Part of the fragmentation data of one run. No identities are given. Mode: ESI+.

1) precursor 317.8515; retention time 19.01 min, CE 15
mz 184.8874 abund 1000
mz 152.1190 abund 472
mz 132.0614 abund 382
mz 219.8601 abund 382
mz 188.8909 abund 348
mz 213.7907 abund 337
mz 164.9620 abund 326
mz 152.0848 abund 292
mz 234.8404 abund 292
mz 299.2660 abund 292
mz 273.8878 abund 270
mz 116.9360 abund 259
mz 230.8371 abund 247
mz 232.8704 abund 247
mz 232.8259 abund 236
mz 295.8421 abund 236
mz 190.8786 abund 225
mz 193.8183 abund 214

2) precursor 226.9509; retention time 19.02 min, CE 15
mz 154.9371 abund 1000
mz 149.9066 abund 682
mz 171.8567 abund 455
mz 161.1165 abund 348
mz 174.9300 abund 331

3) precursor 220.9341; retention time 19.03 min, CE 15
mz 118.9227 abund 1000
mz 150.9152 abund 917
mz 151.1596 abund 917
mz 111.1150 abund 444

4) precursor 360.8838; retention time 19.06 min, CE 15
mz 188.8458 abund 1000
mz 330.8094 abund 885
mz 221.0055 abund 865
mz 285.7913 abund 836
mz 206.9004 abund 799
mz 201.8551 abund 750
mz 195.8535 abund 731
mz 176.0100 abund 711
mz 211.8116 abund 711
mz 206.8328 abund 692
mz 323.9131 abund 692
mz 253.8668 abund 673
mz 210.8456 abund 660
mz 176.0197 abund 654
mz 248.9481 abund 654
mz 210.8505 abund 629
mz 278.8639 abund 615
mz 281.8333 abund 615

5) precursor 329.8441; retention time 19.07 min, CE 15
mz 249.8336 abund 1000
mz 232.8316 abund 383
mz 135.0032 abund 358
mz 269.8336 abund 358
mz 192.8748 abund 333
mz 204.8304 abund 283
mz 270.8401 abund 282
mz 140.9172 abund 275
mz 293.8181 abund 266
mz 265.0231 abund 258
mz 286.8416 abund 249
mz 214.9106 abund 249
mz 207.9095 abund 241
mz 289.0556 abund 241
mz 133.9082 abund 240
mz 223.7987 abund 233
mz 108.0460 abund 231
mz 100.9360 abund 223

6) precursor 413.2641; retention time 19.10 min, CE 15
mz 354.8041 abund 1000
mz 257.8482 abund 833
mz 279.8376 abund 833
mz 312.1276 abund 833
mz 311.8033 abund 771
mz 321.7690 abund 750
mz 214.8621 abund 729
mz 355.8004 abund 729
mz 307.8062 abund 708
mz 322.7741 abund 708
mz 222.8453 abund 667
mz 265.8102 abund 658
mz 231.7339 abund 646
mz 413.2684 abund 646
mz 248.8265 abund 625
mz 370.7647 abund 625
mz 121.9400 abund 583
mz 156.9643 abund 583

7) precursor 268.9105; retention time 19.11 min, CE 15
mz 192.8718 abund 1000
mz 209.8738 abund 945
mz 194.8707 abund 719
mz 233.8552 abund 428
mz 234.8937 abund 428
mz 227.8899 abund 325
mz 251.8730 abund 310
mz 194.8639 abund 287
mz 134.9065 abund 244
mz 233.8681 abund 221

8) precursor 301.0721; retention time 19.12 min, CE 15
mz 132.9057 abund 1000
mz 121.9882 abund 981
mz 231.1362 abund 827
mz 184.8513 abund 731
mz 209.8742 abund 678
mz 195.8724 abund 577
mz 236.9462 abund 558
mz 162.8745 abund 500
mz 206.9187 abund 500
mz 246.9032 abund 500
mz 100.9315 abund 461
mz 118.9678 abund 461
mz 209.8691 abund 418
mz 243.8568 abund 404
mz 250.8256 abund 404
mz 175.8528 abund 385
mz 214.8376 abund 385
mz 244.9016 abund 385

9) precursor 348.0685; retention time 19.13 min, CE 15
mz 204.8360 abund 1000
mz 248.8269 abund 355
mz 204.8280 abund 265
mz 136.0648 abund 260
mz 284.8441 abund 245
mz 267.8334 abund 212
mz 206.8302 abund 186
mz 249.8335 abund 185
mz 266.8380 abund 176
mz 288.8127 abund 174
mz 222.8476 abund 171
mz 196.8243 abund 170
mz 202.8395 abund 166
mz 206.8226 abund 143
mz 136.0576 abund 138
mz 213.8302 abund 129
mz 325.8177 abund 129
mz 169.8313 abund 121

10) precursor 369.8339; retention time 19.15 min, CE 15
mz 248.8098 abund 1000
mz 158.9048 abund 603
mz 250.0900 abund 588
mz 147.1145 abund 544
mz 252.9579 abund 544
mz 276.8476 abund 485
mz 340.0525 abund 485
mz 268.8180 abund 471
mz 234.8455 abund 441
mz 230.8735 abund 426
mz 175.8655 abund 412
mz 279.7970 abund 412
mz 329.8143 abund 412
mz 315.0782 abund 397
mz 311.8359 abund 382
mz 353.7911 abund 382
mz 218.8243 abund 368
mz 270.7703 abund 368

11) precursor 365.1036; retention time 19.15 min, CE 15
mz 266.8373 abund 1000
mz 204.8374 abund 937
mz 183.8852 abund 746
mz 264.8774 abund 698
mz 202.8993 abund 683
mz 301.8284 abund 635
mz 174.8873 abund 619
mz 213.8578 abund 603
mz 178.0719 abund 556
mz 205.0280 abund 556
mz 357.0029 abund 524
mz 109.0274 abund 521
mz 149.9052 abund 508
mz 257.9321 abund 460
mz 229.7889 abund 460
mz 279.8708 abund 397
mz 136.0666 abund 379
mz 169.1062 abund 365

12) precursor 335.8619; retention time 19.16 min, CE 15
mz 170.9115 abund 1000
mz 190.8268 abund 898
mz 169.8710 abund 848
mz 204.8346 abund 627
mz 235.8475 abund 559
mz 193.8887 abund 542
mz 244.8161 abund 542
mz 275.8504 abund 542
mz 222.8483 abund 525
mz 224.9150 abund 491
mz 201.8862 abund 475
mz 218.8244 abund 475
mz 240.0893 abund 475
mz 286.7861 abund 475
mz 265.8139 abund 458
mz 276.8830 abund 458
mz 289.8580 abund 458
mz 202.8456 abund 441

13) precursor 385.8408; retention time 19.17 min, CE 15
mz 323.8190 abund 1000
mz 286.7869 abund 674
mz 343.9760 abund 630
mz 248.8784 abund 587
mz 256.8478 abund 565
mz 264.8027 abund 467
mz 263.7972 abund 402
mz 248.8238 abund 391
mz 138.0538 abund 380
mz 164.8770 abund 380
mz 281.8501 abund 380
mz 374.8493 abund 370
mz 272.8543 abund 359
mz 284.8095 abund 359
mz 226.8746 abund 337
mz 276.8327 abund 337
mz 287.8010 abund 337
mz 273.8517 abund 326

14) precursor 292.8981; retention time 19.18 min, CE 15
mz 232.8205 abund 1000
mz 156.8761 abund 971
mz 227.8797 abund 829
mz 258.8826 abund 829
mz 147.0420 abund 743
mz 180.8894 abund 743
mz 129.8673 abund 711
mz 201.8291 abund 686
mz 214.8257 abund 686
mz 209.8719 abund 684
mz 210.1331 abund 628
mz 171.8559 abund 600
mz 236.8265 abund 571
mz 255.8568 abund 571
mz 255.8820 abund 571
mz 137.1232 abund 514
mz 192.8736 abund 514
mz 210.0966 abund 514

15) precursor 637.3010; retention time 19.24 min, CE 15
mz 516.6195 abund 1000
mz 341.8284 abund 839
mz 483.6564 abund 823
mz 369.7691 abund 645
mz 416.3835 abund 629
mz 366.7921 abund 613
mz 409.7983 abund 613
mz 534.7259 abund 613
mz 454.7491 abund 597
mz 422.3140 abund 548
mz 607.6183 abund 532
mz 220.1095 abund 436
mz 416.7520 abund 436
mz 507.7311 abund 436
mz 368.7996 abund 419
mz 602.6573 abund 403
mz 357.9120 abund 387
mz 404.7426 abund 387

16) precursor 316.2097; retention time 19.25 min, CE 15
mz 209.8527 abund 1000
mz 188.9880 abund 845
mz 209.8748 abund 724
mz 136.0665 abund 707
mz 212.8828 abund 604
mz 270.8286 abund 552
mz 272.8109 abund 517
mz 176.8291 abund 500
mz 136.9274 abund 466
mz 128.9126 abund 448
mz 182.9073 abund 362
mz 186.9434 abund 362
mz 297.9666 abund 345
mz 232.8335 abund 342
mz 210.8353 abund 310
mz 248.8850 abund 308
mz 233.8315 abund 276
mz 146.1564 abund 259

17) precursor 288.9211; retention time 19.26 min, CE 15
mz 193.8798 abund 1000
mz 231.8830 abund 1000
mz 175.8532 abund 795
mz 119.0325 abund 769
mz 206.8965 abund 718
mz 211.9035 abund 718
mz 211.8664 abund 667
mz 214.8592 abund 641
mz 121.0497 abund 590
mz 250.9131 abund 590
mz 129.0720 abund 539
mz 128.8733 abund 487
mz 150.9110 abund 487
mz 218.8401 abund 487
mz 212.1862 abund 487
mz 198.8741 abund 475
mz 184.8812 abund 461
mz 208.8578 abund 436

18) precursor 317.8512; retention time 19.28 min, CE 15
mz 237.8249 abund 1000
mz 132.9014 abund 716
mz 193.8582 abund 648
mz 204.8364 abund 567
mz 224.8321 abund 527
mz 231.0419 abund 487
mz 278.8272 abund 459
mz 136.0609 abund 419
mz 162.0778 abund 406
mz 168.9259 abund 378
mz 240.8349 abund 365
mz 187.8619 abund 351
mz 241.9041 abund 351
mz 277.8261 abund 351
mz 233.8777 abund 338
mz 256.8259 abund 338
mz 144.9305 abund 324
mz 189.1230 abund 324

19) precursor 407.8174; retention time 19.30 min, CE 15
mz 249.1028 abund 1000
mz 276.8293 abund 974
mz 266.7927 abund 750
mz 330.8135 abund 579
mz 282.7878 abund 566
mz 285.7882 abund 553
mz 175.8475 abund 540
mz 264.0384 abund 487
mz 250.9599 abund 474
mz 264.1263 abund 474
mz 326.7946 abund 474
mz 371.8004 abund 474
mz 386.8769 abund 474
mz 264.7950 abund 447
mz 206.8989 abund 434
mz 274.7683 abund 434
mz 274.8045 abund 434
mz 294.8371 abund 434

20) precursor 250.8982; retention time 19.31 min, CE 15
mz 120.9172 abund 1000
mz 116.9295 abund 909
mz 211.0892 abund 849
mz 151.9221 abund 818
mz 173.0793 abund 727
mz 132.9069 abund 576
mz 149.9070 abund 485
mz 124.8955 abund 455

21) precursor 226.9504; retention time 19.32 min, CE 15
mz 157.1902 abund 1000

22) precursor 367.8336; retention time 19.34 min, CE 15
mz 306.7260 abund 1000
mz 271.7820 abund 793
mz 296.8565 abund 707
mz 168.0861 abund 672
mz 251.8261 abund 672
mz 277.8147 abund 672
mz 297.8195 abund 638
mz 302.8123 abund 638
mz 208.9086 abund 604
mz 188.8367 abund 586
mz 282.8051 abund 569
mz 255.8979 abund 535
mz 333.8111 abund 517
mz 195.9268 abund 500
mz 254.1092 abund 483
mz 271.0378 abund 483
mz 281.7977 abund 483
mz 265.0479 abund 448

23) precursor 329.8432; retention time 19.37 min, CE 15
mz 149.9033 abund 1000
mz 199.8344 abund 803
mz 149.0241 abund 736
mz 249.8354 abund 585
mz 212.0378 abund 576
mz 156.1003 abund 566
mz 132.9060 abund 396
mz 267.8449 abund 387
mz 207.0318 abund 377
mz 319.0087 abund 377
mz 269.8317 abund 368
mz 249.8247 abund 340
mz 209.8263 abund 330
mz 209.8697 abund 321
mz 225.0723 abund 321
mz 258.8904 abund 321
mz 217.8390 abund 292
mz 208.8867 abund 283

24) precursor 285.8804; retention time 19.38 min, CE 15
mz 209.8733 abund 1000
mz 227.8827 abund 268
mz 211.8672 abund 122
mz 230.8834 abund 110
mz 212.8691 abund 95
mz 114.8773 abund 88
mz 265.8877 abund 88
mz 248.8291 abund 76
mz 136.0589 abund 63
mz 187.8734 abund 61
mz 250.9062 abund 61
mz 210.8774 abund 59
mz 224.9084 abund 58
mz 230.8734 abund 58
mz 194.8789 abund 58
mz 229.8750 abund 56
mz 139.8659 abund 54
mz 187.8283 abund 54

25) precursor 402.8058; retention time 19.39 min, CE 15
mz 296.8157 abund 1000
mz 250.9200 abund 662
mz 328.7982 abund 662
mz 290.0820 abund 618
mz 297.8384 abund 618
mz 345.7700 abund 574
mz 357.8457 abund 574
mz 179.9650 abund 515
mz 318.8164 abund 500
mz 251.8189 abund 487
mz 326.8085 abund 485
mz 230.8535 abund 471
mz 299.1865 abund 471
mz 144.0660 abund 456
mz 288.7575 abund 441
mz 335.2611 abund 441
mz 209.9952 abund 427
mz 206.9003 abund 412

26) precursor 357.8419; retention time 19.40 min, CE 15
mz 291.1452 abund 1000
mz 293.8299 abund 902
mz 274.8876 abund 869
mz 180.8963 abund 771
mz 267.7950 abund 721
mz 248.8293 abund 688
mz 206.9014 abund 639
mz 280.8327 abund 606
mz 256.8553 abund 590
mz 236.7436 abund 541
mz 251.8279 abund 524
mz 254.2443 abund 475
mz 297.8375 abund 468
mz 295.8390 abund 443
mz 246.7966 abund 426
mz 277.8405 abund 384
mz 281.7971 abund 378
mz 132.9043 abund 377

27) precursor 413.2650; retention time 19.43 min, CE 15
mz 240.8755 abund 1000
mz 184.8910 abund 939
mz 204.8309 abund 927
mz 235.8720 abund 877
mz 352.7295 abund 857
mz 344.8398 abund 816
mz 266.8366 abund 796
mz 301.8248 abund 755
mz 334.7803 abund 755
mz 362.8818 abund 755
mz 294.8069 abund 714
mz 140.9596 abund 673
mz 178.9798 abund 673
mz 290.7927 abund 653
mz 328.3452 abund 633
mz 355.7975 abund 615
mz 268.8553 abund 612
mz 304.7939 abund 612

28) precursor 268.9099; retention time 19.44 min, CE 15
mz 172.8923 abund 1000
mz 210.8822 abund 955
mz 209.8719 abund 708
mz 130.9099 abund 631
mz 227.8459 abund 615
mz 180.9209 abund 600
mz 198.9277 abund 508
mz 210.8770 abund 502
mz 191.8732 abund 461
mz 246.2541 abund 431
mz 139.9923 abund 415
mz 166.9294 abund 415
mz 205.8698 abund 415
mz 208.8597 abund 354
mz 210.8679 abund 351
mz 172.8622 abund 323
mz 145.0636 abund 308
mz 243.2737 abund 308

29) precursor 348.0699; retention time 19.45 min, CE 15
mz 204.8346 abund 1000
mz 136.0615 abund 605
mz 163.1069 abund 267
mz 256.8495 abund 256
mz 251.8333 abund 204
mz 249.8332 abund 196
mz 204.8271 abund 179
mz 287.8577 abund 171
mz 266.8303 abund 169
mz 214.9129 abund 166
mz 248.8260 abund 157
mz 259.8140 abund 149
mz 171.8562 abund 142
mz 249.8410 abund 139
mz 284.8460 abund 134
mz 289.8438 abund 130
mz 136.0663 abund 121
mz 224.8286 abund 118

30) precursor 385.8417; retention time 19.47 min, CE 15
mz 127.9938 abund 1000
mz 240.8178 abund 833
mz 277.8316 abund 742
mz 286.7887 abund 712
mz 256.8501 abund 667
mz 268.8070 abund 606
mz 311.8327 abund 606
mz 327.8147 abund 606
mz 189.8323 abund 591
mz 186.8658 abund 576
mz 297.8529 abund 561
mz 328.8920 abund 545
mz 264.7996 abund 530
mz 283.8029 abund 500
mz 236.8358 abund 485
mz 294.8290 abund 485
mz 229.8716 abund 470
mz 208.2065 abund 455

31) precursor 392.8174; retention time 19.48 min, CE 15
mz 188.8611 abund 1000
mz 116.8931 abund 596
mz 228.8482 abund 461
mz 379.0725 abund 442
mz 190.8318 abund 404
mz 230.8341 abund 404
mz 244.0647 abund 404
mz 262.8636 abund 404
mz 289.8177 abund 385
mz 260.7806 abund 368
mz 350.7975 abund 356
mz 302.8190 abund 317
mz 331.8276 abund 317
mz 334.7919 abund 317
mz 206.8771 abund 308
mz 290.7917 abund 308
mz 331.8197 abund 308
mz 229.8617 abund 275

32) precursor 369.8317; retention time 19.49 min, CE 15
mz 286.0142 abund 1000
mz 223.8531 abund 935
mz 184.9792 abund 717
mz 286.8011 abund 674
mz 196.8745 abund 630
mz 259.8152 abund 609
mz 314.1487 abund 587
mz 242.2379 abund 565
mz 271.7867 abund 565
mz 276.7997 abund 565
mz 251.8197 abund 543
mz 263.7651 abund 543
mz 312.7997 abund 522
mz 263.8568 abund 500
mz 282.8100 abund 500
mz 156.8917 abund 498
mz 191.0718 abund 478
mz 216.9530 abund 478

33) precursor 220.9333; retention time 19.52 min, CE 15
mz 138.8983 abund 1000
mz 134.9560 abund 762

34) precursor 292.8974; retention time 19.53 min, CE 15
mz 209.8773 abund 1000
mz 252.8428 abund 965
mz 187.8737 abund 753
mz 140.0829 abund 706
mz 255.8811 abund 706
mz 216.9178 abund 612
mz 228.8836 abund 565
mz 191.8578 abund 542
mz 246.9005 abund 518
mz 136.8965 abund 494
mz 215.8246 abund 494
mz 171.8593 abund 487
mz 157.8802 abund 471
mz 235.8345 abund 471
mz 233.1318 abund 447
mz 144.9357 abund 424
mz 260.8484 abund 424
mz 154.8741 abund 400

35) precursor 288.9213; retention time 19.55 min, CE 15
mz 232.8314 abund 1000
mz 224.9560 abund 810
mz 252.9037 abund 786
mz 258.0891 abund 738
mz 280.0089 abund 738
mz 163.0725 abund 667
mz 116.9338 abund 659
mz 232.9034 abund 595
mz 231.8634 abund 571
mz 168.1802 abund 567
mz 228.8649 abund 548
mz 229.8755 abund 548
mz 127.8631 abund 500
mz 222.8864 abund 500
mz 170.0112 abund 476
mz 190.9352 abund 476
mz 173.9918 abund 470
mz 229.8683 abund 452

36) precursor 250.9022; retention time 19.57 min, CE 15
mz 156.0670 abund 1000
mz 190.8231 abund 900
mz 110.7064 abund 883
mz 149.9200 abund 750
mz 183.2668 abund 700

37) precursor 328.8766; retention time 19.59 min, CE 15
mz 249.8330 abund 1000
mz 261.3265 abund 562
mz 242.8590 abund 527
mz 252.8516 abund 428
mz 221.8544 abund 420
mz 232.8270 abund 404
mz 231.8232 abund 393
mz 271.8431 abund 372
mz 289.8249 abund 366
mz 136.0650 abund 348
mz 205.8424 abund 339
mz 204.8295 abund 330
mz 252.8382 abund 330
mz 268.8782 abund 303
mz 142.9036 abund 277
mz 128.8754 abund 259
mz 287.8528 abund 259
mz 233.8397 abund 255

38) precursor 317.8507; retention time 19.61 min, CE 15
mz 212.8457 abund 1000
mz 233.8719 abund 568
mz 270.9047 abund 420
mz 220.8234 abund 352
mz 231.8282 abund 330
mz 232.8335 abund 318
mz 216.8243 abund 307
mz 210.8766 abund 295
mz 287.8528 abund 284
mz 187.8538 abund 273
mz 150.9180 abund 239
mz 196.8419 abund 227
mz 203.8609 abund 227
mz 237.8295 abund 216
mz 262.8346 abund 216
mz 111.8939 abund 214
mz 246.8295 abund 193
mz 271.8329 abund 193

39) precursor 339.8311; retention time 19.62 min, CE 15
mz 294.8629 abund 1000
mz 223.8857 abund 850
mz 206.9007 abund 769
mz 204.8317 abund 733
mz 209.8730 abund 650
mz 157.0418 abund 583
mz 252.9008 abund 583
mz 294.9362 abund 567
mz 107.0487 abund 566
mz 222.9136 abund 550
mz 296.8649 abund 550
mz 296.8121 abund 533
mz 273.8444 abund 500
mz 174.9183 abund 497
mz 276.8392 abund 483
mz 189.8470 abund 467
mz 215.8602 abund 467
mz 280.8555 abund 467

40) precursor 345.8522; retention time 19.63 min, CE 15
mz 204.8339 abund 1000
mz 136.0657 abund 530
mz 136.0593 abund 398
mz 134.9033 abund 354
mz 288.8484 abund 354
mz 248.8312 abund 337
mz 204.8388 abund 315
mz 249.8362 abund 289
mz 167.0090 abund 276
mz 266.8372 abund 252
mz 211.8490 abund 222
mz 224.9805 abund 222
mz 293.8297 abund 222
mz 202.8519 abund 210
mz 111.8909 abund 208
mz 281.8060 abund 198
mz 183.8242 abund 186
mz 311.8340 abund 186

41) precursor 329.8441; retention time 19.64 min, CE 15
mz 249.8336 abund 1000
mz 249.8252 abund 656
mz 232.8264 abund 524
mz 267.8430 abund 478
mz 287.8520 abund 478
mz 251.7939 abund 460
mz 236.8761 abund 441
mz 254.9223 abund 422
mz 248.8301 abund 413
mz 313.0800 abund 413
mz 195.8759 abund 375
mz 136.0619 abund 366
mz 196.9423 abund 366
mz 219.8456 abund 328
mz 215.8463 abund 319
mz 188.8563 abund 300
mz 196.1857 abund 291
mz 235.8593 abund 272

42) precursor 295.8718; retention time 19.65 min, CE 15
mz 171.8581 abund 1000
mz 209.8759 abund 566
mz 173.8958 abund 322
mz 173.8582 abund 293
mz 227.8811 abund 293
mz 189.8682 abund 231
mz 216.8337 abund 231
mz 210.8733 abund 210
mz 278.9028 abund 196
mz 134.9436 abund 189
mz 192.9041 abund 189
mz 116.9314 abund 182
mz 118.9203 abund 182
mz 145.0435 abund 182
mz 262.8501 abund 182
mz 194.8828 abund 175
mz 200.0192 abund 175
mz 194.8760 abund 154

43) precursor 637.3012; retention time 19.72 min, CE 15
mz 486.6674 abund 1000
mz 337.2524 abund 947
mz 441.7734 abund 860
mz 506.7224 abund 667
mz 455.7876 abund 614
mz 496.7162 abund 614
mz 576.6325 abund 562
mz 296.0785 abund 526
mz 434.8607 abund 526
mz 281.8389 abund 509
mz 455.7513 abund 509
mz 509.6983 abund 509
mz 600.6472 abund 509
mz 500.7029 abund 474
mz 560.6935 abund 456
mz 346.0098 abund 421
mz 386.8010 abund 421
mz 492.6850 abund 421

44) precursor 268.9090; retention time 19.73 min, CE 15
mz 192.8733 abund 1000
mz 209.8779 abund 880
mz 185.0571 abund 647
mz 190.8525 abund 471
mz 140.8751 abund 353
mz 147.0774 abund 350
mz 162.9121 abund 338
mz 174.9008 abund 338
mz 171.8579 abund 323
mz 204.8739 abund 323
mz 189.8677 abund 294
mz 137.0472 abund 293
mz 136.9241 abund 279
mz 180.9261 abund 279
mz 111.8684 abund 258
mz 209.8686 abund 246
mz 236.1846 abund 235
mz 187.8511 abund 221

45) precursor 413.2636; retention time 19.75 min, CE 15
mz 265.8098 abund 1000
mz 204.8354 abund 602
mz 264.7994 abund 440
mz 283.8146 abund 392
mz 366.7546 abund 327
mz 413.2643 abund 327
mz 298.8048 abund 293
mz 276.8035 abund 284
mz 284.8425 abund 278
mz 283.8213 abund 269
mz 209.8350 abund 253
mz 373.7813 abund 253
mz 194.8827 abund 240
mz 140.9581 abund 233
mz 242.8597 abund 233
mz 303.7888 abund 227
mz 279.8316 abund 220
mz 327.8030 abund 200

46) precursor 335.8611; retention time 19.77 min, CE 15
mz 280.0194 abund 1000
mz 317.8470 abund 1000
mz 189.8462 abund 730
mz 204.8360 abund 702
mz 189.8676 abund 627
mz 194.0502 abund 612
mz 255.9855 abund 582
mz 285.3367 abund 567
mz 255.7868 abund 522
mz 156.9263 abund 492
mz 216.8359 abund 492
mz 178.9106 abund 463
mz 309.9420 abund 448
mz 269.1147 abund 433
mz 188.8585 abund 431
mz 232.8636 abund 401
mz 188.8631 abund 390
mz 206.9008 abund 388

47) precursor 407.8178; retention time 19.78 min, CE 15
mz 274.8924 abund 1000
mz 334.8720 abund 982
mz 367.8121 abund 813
mz 264.7991 abund 813
mz 271.9693 abund 754
mz 202.8392 abund 737
mz 319.8270 abund 737
mz 308.7971 abund 719
mz 346.8073 abund 684
mz 264.8057 abund 678
mz 276.7853 abund 579
mz 298.3001 abund 544
mz 156.8924 abund 526
mz 202.8913 abund 526
mz 214.9202 abund 509
mz 298.8082 abund 504
mz 170.8694 abund 491
mz 234.8414 abund 491

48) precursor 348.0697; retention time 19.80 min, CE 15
mz 204.8319 abund 1000
mz 136.0634 abund 638
mz 248.8243 abund 401
mz 249.8361 abund 335
mz 136.0594 abund 227
mz 286.7897 abund 160
mz 167.1135 abund 138
mz 301.8374 abund 135
mz 204.0077 abund 125
mz 205.8319 abund 116
mz 265.8374 abund 116
mz 222.8428 abund 110
mz 203.0270 abund 106
mz 284.8394 abund 106
mz 137.0663 abund 103
mz 259.8188 abund 100
mz 265.8226 abund 100
mz 302.8571 abund 100

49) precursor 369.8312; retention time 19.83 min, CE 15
mz 257.8570 abund 1000
mz 230.8467 abund 815
mz 151.1133 abund 685
mz 141.0460 abund 667
mz 266.1622 abund 648
mz 281.1155 abund 611
mz 172.0360 abund 593
mz 239.8726 abund 537
mz 356.3056 abund 537
mz 264.7990 abund 519
mz 316.8444 abund 519
mz 237.8083 abund 500
mz 203.0667 abund 463
mz 247.1676 abund 463
mz 259.7909 abund 444
mz 185.1339 abund 426
mz 212.8235 abund 426
mz 143.8615 abund 407

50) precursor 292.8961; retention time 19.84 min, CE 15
mz 199.8173 abund 1000
mz 234.8455 abund 917
mz 194.9157 abund 896
mz 209.8764 abund 771
mz 270.7912 abund 625
mz 231.8409 abund 604
mz 250.9098 abund 583
mz 164.8272 abund 583
mz 195.8773 abund 562
mz 268.8475 abund 562
mz 259.8575 abund 500
mz 163.0865 abund 479
mz 242.8706 abund 479
mz 233.8319 abund 458
mz 241.8227 abund 438
mz 207.8788 abund 395
mz 169.8634 abund 375
mz 275.8427 abund 375

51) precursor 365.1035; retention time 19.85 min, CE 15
mz 189.8700 abund 1000
mz 162.9443 abund 935
mz 229.8683 abund 672
mz 144.9330 abund 657
mz 136.0653 abund 590
mz 278.8095 abund 590
mz 205.8074 abund 541
mz 281.8676 abund 524
mz 344.9782 abund 524
mz 174.8838 abund 508
mz 266.8358 abund 508
mz 204.8334 abund 491
mz 236.8292 abund 475
mz 243.8049 abund 475
mz 289.8360 abund 475
mz 287.8344 abund 460
mz 330.8450 abund 459
mz 156.8918 abund 426

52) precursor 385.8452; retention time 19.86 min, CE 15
mz 156.0247 abund 1000
mz 257.8528 abund 975
mz 119.0491 abund 950
mz 241.8772 abund 950
mz 369.8391 abund 900
mz 347.8966 abund 875
mz 263.8761 abund 850
mz 264.8050 abund 850
mz 296.8436 abund 850
mz 329.8281 abund 750
mz 365.9263 abund 750
mz 274.8538 abund 725
mz 323.8220 abund 725
mz 147.0033 abund 700
mz 309.7962 abund 700
mz 325.8260 abund 650
mz 267.8086 abund 625
mz 321.8802 abund 625

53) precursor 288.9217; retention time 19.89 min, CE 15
mz 117.9034 abund 1000
mz 171.8593 abund 930
mz 214.8849 abund 884
mz 172.8636 abund 814
mz 116.9301 abund 768
mz 198.8748 abund 768
mz 215.8219 abund 721
mz 212.8741 abund 705
mz 233.8378 abund 698
mz 262.8925 abund 674
mz 247.8795 abund 651
mz 226.9188 abund 604
mz 212.8805 abund 600
mz 164.8749 abund 556
mz 128.8954 abund 551
mz 232.8403 abund 535
mz 164.9114 abund 488
mz 134.8904 abund 465

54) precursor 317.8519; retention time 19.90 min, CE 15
mz 157.1122 abund 1000
mz 287.8456 abund 860
mz 257.8141 abund 814
mz 233.8852 abund 604
mz 250.8474 abund 604
mz 127.8658 abund 558
mz 130.8730 abund 558
mz 238.8951 abund 558
mz 251.8315 abund 558
mz 252.8156 abund 558
mz 233.8245 abund 535
mz 150.9136 abund 512
mz 281.8589 abund 512
mz 175.8331 abund 483
mz 186.8785 abund 465
mz 250.8121 abund 465
mz 265.8582 abund 465
mz 305.1482 abund 465

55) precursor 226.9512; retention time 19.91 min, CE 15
mz 135.9043 abund 1000
mz 128.9102 abund 991
mz 133.9128 abund 923
mz 197.0957 abund 769

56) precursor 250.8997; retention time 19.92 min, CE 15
mz 178.9126 abund 1000
mz 139.8658 abund 641
mz 196.1044 abund 637
mz 151.9234 abund 581
mz 195.9207 abund 581
mz 218.8501 abund 581
mz 220.8788 abund 581

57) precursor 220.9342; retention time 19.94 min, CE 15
mz 132.9050 abund 1000
mz 111.9121 abund 970
mz 144.8953 abund 697
mz 166.9290 abund 636
mz 184.9497 abund 566
mz 207.0303 abund 424

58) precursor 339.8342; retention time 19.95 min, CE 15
mz 237.8338 abund 1000
mz 189.8471 abund 750
mz 246.8312 abund 635
mz 176.8925 abund 634
mz 178.0724 abund 615
mz 180.8102 abund 577
mz 282.8064 abund 577
mz 248.7921 abund 558
mz 254.9020 abund 519
mz 172.9110 abund 500
mz 114.9164 abund 481
mz 233.8452 abund 481
mz 264.7991 abund 481
mz 270.3188 abund 481
mz 289.8663 abund 481
mz 192.8372 abund 461
mz 329.0029 abund 461
mz 118.9299 abund 456

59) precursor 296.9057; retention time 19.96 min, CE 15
mz 171.8584 abund 1000
mz 209.8722 abund 595
mz 211.8718 abund 372
mz 233.8552 abund 284
mz 255.8787 abund 277
mz 188.8666 abund 263
mz 224.9163 abund 257
mz 226.8953 abund 243
mz 172.1160 abund 236
mz 184.8372 abund 236
mz 160.0464 abund 230
mz 205.0480 abund 223
mz 220.0838 abund 223
mz 200.8707 abund 222
mz 217.8683 abund 216
mz 214.0691 abund 209
mz 256.8821 abund 209
mz 211.8915 abund 196

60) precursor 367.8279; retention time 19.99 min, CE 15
mz 143.0831 abund 1000
mz 278.8356 abund 735
mz 309.7936 abund 667
mz 183.0375 abund 533
mz 238.1664 abund 533
mz 311.7981 abund 520
mz 247.8293 abund 493
mz 139.8909 abund 440
mz 253.0940 abund 440
mz 256.8842 abund 440
mz 117.9333 abund 427
mz 280.1635 abund 400
mz 326.9686 abund 400
mz 357.8213 abund 400
mz 214.9202 abund 387
mz 271.7976 abund 387
mz 204.8321 abund 360
mz 223.7954 abund 347

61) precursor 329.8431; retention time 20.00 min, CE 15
mz 270.8496 abund 1000
mz 326.9764 abund 808
mz 132.9066 abund 748
mz 199.8282 abund 707
mz 240.8779 abund 555
mz 116.9326 abund 535
mz 250.8284 abund 525
mz 249.8371 abund 515
mz 297.8546 abund 515
mz 252.8388 abund 444
mz 231.8242 abund 424
mz 271.7894 abund 414
mz 289.8498 abund 404
mz 191.8285 abund 394
mz 269.8407 abund 394
mz 288.8486 abund 384
mz 160.9141 abund 333
mz 257.9972 abund 333

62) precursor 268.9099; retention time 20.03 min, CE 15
mz 210.8789 abund 1000
mz 209.8768 abund 980
mz 255.1153 abund 900
mz 198.9271 abund 775
mz 184.8596 abund 750
mz 171.8569 abund 677
mz 131.0635 abund 675
mz 189.8703 abund 650
mz 187.8500 abund 600
mz 246.9789 abund 600
mz 190.8883 abund 575
mz 207.8586 abund 575
mz 163.7935 abund 550
mz 178.0657 abund 525
mz 181.9422 abund 450
mz 230.8801 abund 450
mz 171.8636 abund 448
mz 172.0950 abund 425

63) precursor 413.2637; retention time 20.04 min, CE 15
mz 251.8119 abund 1000
mz 176.8604 abund 860
mz 246.7615 abund 860
mz 282.8210 abund 860
mz 283.8235 abund 860
mz 288.8229 abund 800
mz 266.8064 abund 760
mz 341.3221 abund 760
mz 336.7651 abund 680
mz 413.2671 abund 640
mz 204.8336 abund 620
mz 284.8461 abund 620
mz 252.9219 abund 600
mz 287.8241 abund 600
mz 354.8920 abund 600
mz 395.2383 abund 580
mz 118.9210 abund 560
mz 182.9340 abund 560

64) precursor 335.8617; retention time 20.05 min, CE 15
mz 250.8369 abund 1000
mz 204.8351 abund 693
mz 229.1194 abund 491
mz 279.8481 abund 465
mz 233.8584 abund 438
mz 278.8432 abund 421
mz 205.8378 abund 404
mz 206.8974 abund 381
mz 317.8438 abund 360
mz 193.8987 abund 316
mz 205.8037 abund 316
mz 213.8767 abund 316
mz 204.8307 abund 286
mz 233.9524 abund 272
mz 317.8574 abund 246
mz 187.8895 abund 237
mz 235.8311 abund 237
mz 261.2635 abund 237

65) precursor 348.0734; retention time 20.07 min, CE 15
mz 204.8317 abund 1000
mz 136.0620 abund 629
mz 266.8308 abund 544
mz 249.8382 abund 451
mz 221.8380 abund 385
mz 289.8376 abund 244
mz 268.9833 abund 221
mz 205.8349 abund 202
mz 156.8918 abund 200
mz 112.9017 abund 183
mz 137.0648 abund 183
mz 248.8265 abund 183
mz 134.8913 abund 174
mz 284.8457 abund 174
mz 290.8419 abund 174
mz 304.8416 abund 174
mz 220.8227 abund 169
mz 259.8437 abund 164

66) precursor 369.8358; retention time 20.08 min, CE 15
mz 177.9378 abund 1000
mz 310.7949 abund 936
mz 136.0613 abund 915
mz 243.9192 abund 894
mz 334.7763 abund 873
mz 209.8678 abund 830
mz 329.8756 abund 830
mz 267.8389 abund 809
mz 216.8825 abund 745
mz 304.8913 abund 745
mz 287.8503 abund 724
mz 180.0891 abund 702
mz 248.8279 abund 687
mz 252.7949 abund 681
mz 264.8008 abund 681
mz 206.8998 abund 617
mz 277.8335 abund 617
mz 227.7919 abund 553

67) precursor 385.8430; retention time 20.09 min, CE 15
mz 265.8091 abund 1000
mz 212.8621 abund 711
mz 329.8004 abund 518
mz 148.0623 abund 506
mz 254.8426 abund 506
mz 273.8650 abund 464
mz 325.7881 abund 422
mz 216.8900 abund 410
mz 256.8502 abund 410
mz 369.8378 abund 398
mz 292.8319 abund 385
mz 251.8451 abund 374
mz 228.8535 abund 361
mz 264.8809 abund 361
mz 269.8435 abund 361
mz 184.8486 abund 349
mz 252.9043 abund 349
mz 130.0491 abund 337

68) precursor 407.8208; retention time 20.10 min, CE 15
mz 264.8012 abund 1000
mz 326.7962 abund 296
mz 274.8834 abund 295
mz 165.9047 abund 289
mz 241.8645 abund 262
mz 215.9678 abund 255
mz 261.7771 abund 255
mz 265.8000 abund 248
mz 136.0618 abund 235
mz 275.7711 abund 228
mz 318.7939 abund 228
mz 361.8534 abund 221
mz 392.9923 abund 221
mz 260.7929 abund 201
mz 220.8762 abund 195
mz 206.8464 abund 194
mz 245.7981 abund 188
mz 357.8213 abund 188

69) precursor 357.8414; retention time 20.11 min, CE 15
mz 206.8968 abund 1000
mz 248.8306 abund 687
mz 339.8344 abund 606
mz 149.0747 abund 595
mz 267.8485 abund 595
mz 277.8305 abund 572
mz 186.9112 abund 526
mz 170.9130 abund 515
mz 254.8438 abund 492
mz 330.7576 abund 480
mz 224.9105 abund 469
mz 264.8041 abund 469
mz 278.8335 abund 458
mz 240.8249 abund 446
mz 321.8214 abund 446
mz 226.8399 abund 423
mz 300.8339 abund 389
mz 242.8708 abund 378

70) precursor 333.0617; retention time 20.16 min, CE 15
mz 214.9224 abund 1000
mz 249.8252 abund 974
mz 134.9078 abund 943
mz 233.8312 abund 943
mz 258.8396 abund 832
mz 197.8928 abund 830
mz 248.8956 abund 717
mz 241.8806 abund 642
mz 202.9826 abund 604
mz 243.8808 abund 604
mz 256.8353 abund 604
mz 252.8139 abund 566
mz 140.9202 abund 509
mz 216.8340 abund 509
mz 188.8608 abund 490
mz 236.8553 abund 490
mz 257.7375 abund 490
mz 136.0615 abund 472

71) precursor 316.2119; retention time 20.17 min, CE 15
mz 282.8849 abund 1000
mz 216.8468 abund 871
mz 152.9940 abund 648
mz 139.8867 abund 593
mz 199.1085 abund 593
mz 251.8661 abund 593
mz 220.8753 abund 556
mz 198.8747 abund 481
mz 251.8287 abund 481
mz 116.9385 abund 476
mz 187.8824 abund 444
mz 235.8350 abund 426
mz 270.8289 abund 426
mz 255.8356 abund 407
mz 231.8631 abund 389
mz 249.0127 abund 386
mz 136.9717 abund 370
mz 171.8587 abund 370

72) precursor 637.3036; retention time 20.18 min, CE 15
mz 489.0136 abund 1000
mz 582.2429 abund 1000
mz 622.8209 abund 944
mz 170.0262 abund 833
mz 524.2249 abund 833
mz 404.2283 abund 741
mz 156.0525 abund 702
mz 327.8775 abund 685
mz 474.0634 abund 685
mz 596.7154 abund 685
mz 183.8630 abund 667
mz 408.7755 abund 648
mz 541.5995 abund 593
mz 136.0608 abund 537
mz 363.2484 abund 537
mz 417.7518 abund 537
mz 382.7228 abund 519
mz 421.8427 abund 500

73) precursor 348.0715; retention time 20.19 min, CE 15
mz 204.8335 abund 1000
mz 136.0630 abund 670
mz 266.8296 abund 371
mz 248.8297 abund 268
mz 258.0112 abund 229
mz 249.8347 abund 184
mz 278.1397 abund 174
mz 218.9051 abund 171
mz 311.8418 abund 132
mz 285.8400 abund 126
mz 309.7976 abund 119
mz 309.8308 abund 119
mz 176.8938 abund 116
mz 264.8275 abund 113
mz 277.8161 abund 113
mz 288.7884 abund 113
mz 311.8310 abund 112
mz 139.8895 abund 110

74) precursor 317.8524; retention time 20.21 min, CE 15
mz 223.9041 abund 1000
mz 108.1232 abund 956
mz 252.8770 abund 911
mz 191.8809 abund 822
mz 204.8945 abund 778
mz 170.8719 abund 711
mz 193.8644 abund 645
mz 215.8294 abund 600
mz 278.9079 abund 600
mz 173.0612 abund 578
mz 208.8420 abund 578
mz 299.1240 abund 578
mz 252.8452 abund 556
mz 173.8479 abund 533
mz 191.8304 abund 511
mz 210.0665 abund 489
mz 216.8307 abund 467
mz 228.8853 abund 444

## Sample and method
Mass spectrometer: Waters SYNAPT G2-S
